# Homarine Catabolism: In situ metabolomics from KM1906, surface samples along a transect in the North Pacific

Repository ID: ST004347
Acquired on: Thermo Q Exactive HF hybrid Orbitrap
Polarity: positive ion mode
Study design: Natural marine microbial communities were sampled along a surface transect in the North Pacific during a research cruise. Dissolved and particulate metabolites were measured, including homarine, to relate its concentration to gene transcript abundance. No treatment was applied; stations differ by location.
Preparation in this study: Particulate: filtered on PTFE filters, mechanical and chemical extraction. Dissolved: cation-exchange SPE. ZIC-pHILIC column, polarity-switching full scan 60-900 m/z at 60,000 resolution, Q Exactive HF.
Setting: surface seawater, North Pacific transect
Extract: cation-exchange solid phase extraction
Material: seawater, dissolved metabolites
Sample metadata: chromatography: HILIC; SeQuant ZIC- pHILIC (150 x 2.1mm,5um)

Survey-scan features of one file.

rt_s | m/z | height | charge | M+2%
292 | 142.004 | 1.8e4 | - | -
292 | 88.096 | 1.6e4 | - | -
293 | 258.120 | 3.3e4 | - | -
293 | 288.113 | 2.1e4 | - | -
293 | 158.081 | 1.9e4 | - | -
293 | 355.934 | 1.8e4 | - | -
293 | 210.113 | 1.6e4 | - | -
293 | 68.050 | 1.6e4 | - | -
293 | 98.985 | 3.9e4 | - | -
293 | 216.020 | 3.1e4 | - | -
293 | 228.123 | 2.0e4 | - | -
294 | 520.355 | 8.9e4 | 1 | -
294 | 154.119 | 3.3e4 | - | -
294 | 552.871 | 3.1e4 | - | -
294 | 300.998 | 2.9e4 | - | -
294 | 180.982 | 1.5e4 | - | -
295 | 131.043 | 3.2e4 | - | -
295 | 147.055 | 2.4e4 | - | -
295 | 73.065 | 2.0e4 | - | -
296 | 123.941 | 1.6e4 | - | -
297 | 173.071 | 2.3e4 | - | -
298 | 148.993 | 3.6e4 | - | -
298 | 146.081 | 3.4e4 | - | -
298 | 357.098 | 3.0e4 | - | -
298 | 148.112 | 2.8e4 | - | -
298 | 194.959 | 2.0e4 | - | -
298 | 127.063 | 1.6e4 | - | -
298 | 284.295 | 1.6e4 | - | -
298 | 105.070 | 1.5e4 | - | -
299 | 217.061 | 5.6e4 | - | -
299 | 192.944 | 5.1e4 | - | -
299 | 277.922 | 3.8e4 | - | -
299 | 199.169 | 3.4e4 | - | -
299 | 193.134 | 2.5e4 | - | -
299 | 225.134 | 1.9e4 | - | -
300 | 285.200 | 4.9e4 | - | -
300 | 427.108 | 2.2e4 | - | -
300 | 262.238 | 1.7e4 | - | -
300 | 432.238 | 1.6e4 | - | -
300 | 230.065 | 1.5e4 | - | -
300 | 170.118 | 1.5e4 | - | -
300 | 460.269 | 1.5e4 | - | -
301 | 404.032 | 3.5e4 | - | -
301 | 256.165 | 2.7e4 | - | -
301 | 144.065 | 1.6e4 | - | -
301 | 415.211 | 1.5e4 | - | -
302 | 366.373 | 1.6e4 | - | -
302 | 350.326 | 1.5e4 | - | -
303 | 242.945 | 3.7e4 | - | -
303 | 196.957 | 2.1e4 | - | -
303 | 113.060 | 2.0e4 | - | -
303 | 160.023 | 1.9e4 | - | -
304 | 294.206 | 1.7e4 | - | -
305 | 96.056 | 3.1e4 | - | -
305 | 680.480 | 2.4e4 | - | -
305 | 268.154 | 2.3e4 | - | -
305 | 493.327 | 2.1e4 | - | -
305 | 314.147 | 2.1e4 | - | -
305 | 106.066 | 1.6e4 | - | -
306 | 302.305 | 2.0e4 | - | -
306 | 227.200 | 1.9e4 | - | -
306 | 97.051 | 1.7e4 | - | -
306 | 73.065 | 2.1e4 | - | -
307 | 128.071 | 2.4e4 | - | -
307 | 160.097 | 2.2e4 | - | -
307 | 219.047 | 2.2e4 | - | -
307 | 334.310 | 2.1e4 | - | -
307 | 126.128 | 1.8e4 | - | -
307 | 129.066 | 1.7e4 | - | -
307 | 202.144 | 1.6e4 | - | -
308 | 134.090 | 6.9e4 | - | -
308 | 186.185 | 2.1e4 | - | -
308 | 239.128 | 2.0e4 | - | -
308 | 183.149 | 1.6e4 | - | -
308 | 211.097 | 1.5e4 | - | -
309 | 255.075 | 1.8e4 | - | -
309 | 437.345 | 1.6e4 | - | -
311 | 143.083 | 7.0e4 | - | -
311 | 416.373 | 2.0e4 | - | -
311 | 340.348 | 2.0e4 | - | -
311 | 186.113 | 1.9e4 | - | -
311 | 164.107 | 1.5e4 | - | -
311 | 304.176 | 1.5e4 | - | -
312 | 198.112 | 1.7e4 | - | -
312 | 186.149 | 1.6e4 | - | -
313 | 117.066 | 2.5e4 | - | -
313 | 62.982 | 2.5e4 | - | -
313 | 339.088 | 2.2e4 | - | -
313 | 227.212 | 1.7e4 | - | -
313 | 213.093 | 1.5e4 | - | -
314 | 319.055 | 5.0e4 | - | -
314 | 286.212 | 2.7e4 | - | -
314 | 100.040 | 2.5e4 | - | -
314 | 251.985 | 2.0e4 | - | -
314 | 210.113 | 2.0e4 | - | -
314 | 123.055 | 1.9e4 | - | -
314 | 382.877 | 1.8e4 | - | -
314 | 382.130 | 1.6e4 | - | -
314 | 172.133 | 1.6e4 | - | -
314 | 399.891 | 1.6e4 | - | -
314 | 359.205 | 1.5e4 | - | -
315 | 133.084 | 4.9e4 | - | -
315 | 151.091 | 4.8e4 | - | -
315 | 251.223 | 2.2e4 | - | -
315 | 243.207 | 1.8e4 | - | -
315 | 482.406 | 1.8e4 | - | -
316 | 194.997 | 1.6e4 | - | -
317 | 115.076 | 2.2e4 | - | -
317 | 208.169 | 2.1e4 | - | -
317 | 165.139 | 2.0e4 | - | -
317 | 88.022 | 1.5e4 | - | -
318 | 134.090 | 7.9e4 | - | -
318 | 343.154 | 2.6e4 | - | -
318 | 340.268 | 6.2e4 | - | -
318 | 98.090 | 4.8e4 | - | -
318 | 136.103 | 2.8e4 | - | -
318 | 199.049 | 2.4e4 | - | -
318 | 234.134 | 2.4e4 | - | -
318 | 128.144 | 1.9e4 | - | -
318 | 208.181 | 1.9e4 | - | -
318 | 127.112 | 1.9e4 | - | -
318 | 218.936 | 1.8e4 | - | -
318 | 170.154 | 1.6e4 | - | -
318 | 327.078 | 1.6e4 | - | -
318 | 143.107 | 1.5e4 | - | -
319 | 180.096 | 5.2e4 | - | -
319 | 424.263 | 5.0e4 | - | -
319 | 156.150 | 3.7e4 | - | -
319 | 324.217 | 2.9e4 | - | -
319 | 264.159 | 2.6e4 | - | -
319 | 709.514 | 2.1e4 | - | -
319 | 428.276 | 2.0e4 | - | -
319 | 262.238 | 1.7e4 | - | -
319 | 134.118 | 1.5e4 | - | -
320 | 229.072 | 3.4e4 | - | -
320 | 85.051 | 2.1e4 | - | -
321 | 207.018 | 5.0e4 | - | -
321 | 105.045 | 4.1e4 | - | -
321 | 158.081 | 2.2e4 | - | -
321 | 89.060 | 2.1e4 | - | -
322 | 93.041 | 4.8e4 | - | -
322 | 475.297 | 2.9e4 | - | -
322 | 225.066 | 2.8e4 | - | -
322 | 183.149 | 2.4e4 | - | -
322 | 140.060 | 2.2e4 | - | -
322 | 199.054 | 2.1e4 | - | -
322 | 139.075 | 1.9e4 | - | -
323 | 182.109 | 4.5e4 | - | -
323 | 101.108 | 2.6e4 | - | -
323 | 165.139 | 2.5e4 | - | -
323 | 132.066 | 2.0e4 | - | -
323 | 96.077 | 1.8e4 | - | -
323 | 278.211 | 1.8e4 | - | -
324 | 226.160 | 5.6e4 | - | -
324 | 172.152 | 4.4e4 | - | -
324 | 164.136 | 3.1e4 | - | -
325 | 493.328 | 3.1e4 | - | -
325 | 246.243 | 2.3e4 | - | -
326 | 141.510 | 3.4e4 | - | -
326 | 360.180 | 2.8e4 | - | -
326 | 123.055 | 1.7e4 | - | -
327 | 136.051 | 8.2e4 | - | -
327 | 140.143 | 2.8e4 | - | -
327 | 124.000 | 2.2e4 | - | -
328 | 198.128 | 3.1e4 | - | -
328 | 144.927 | 1.8e4 | - | -
328 | 73.077 | 5.5e4 | - | -
328 | 392.288 | 5.5e4 | - | -
328 | 478.865 | 3.4e4 | - | -
328 | 68.050 | 2.5e4 | - | -
328 | 212.033 | 2.4e4 | - | -
328 | 126.066 | 2.2e4 | - | -
329 | 384.403 | 5.2e4 | - | -
329 | 141.162 | 3.6e4 | - | -
329 | 111.081 | 3.1e4 | - | -
329 | 123.117 | 2.6e4 | - | -
329 | 136.076 | 1.9e4 | - | -
331 | 128.107 | 2.6e4 | - | -
332 | 91.030 | 7.0e4 | - | -
332 | 127.074 | 5.4e4 | - | -
332 | 166.086 | 4.1e4 | - | -
332 | 191.164 | 2.7e4 | - | -
332 | 136.103 | 2.3e4 | - | -
332 | 114.105 | 2.3e4 | - | -
333 | 105.045 | 3.5e4 | - | -
333 | 169.122 | 2.8e4 | - | -
334 | 125.096 | 2.2e4 | - | -
334 | 142.004 | 1.8e4 | - | -
335 | 96.077 | 3.3e4 | - | -
335 | 66.035 | 3.1e4 | - | -
336 | 173.130 | 3.6e4 | - | -
336 | 127.050 | 3.2e4 | - | -
336 | 148.112 | 2.6e4 | - | -
336 | 240.066 | 2.4e4 | - | -
336 | 137.107 | 2.0e4 | - | -
336 | 126.066 | 1.9e4 | - | -
337 | 97.051 | 2.7e4 | - | -
337 | 69.045 | 2.2e4 | - | -
338 | 420.332 | 4.3e4 | - | -
338 | 388.212 | 3.0e4 | - | -
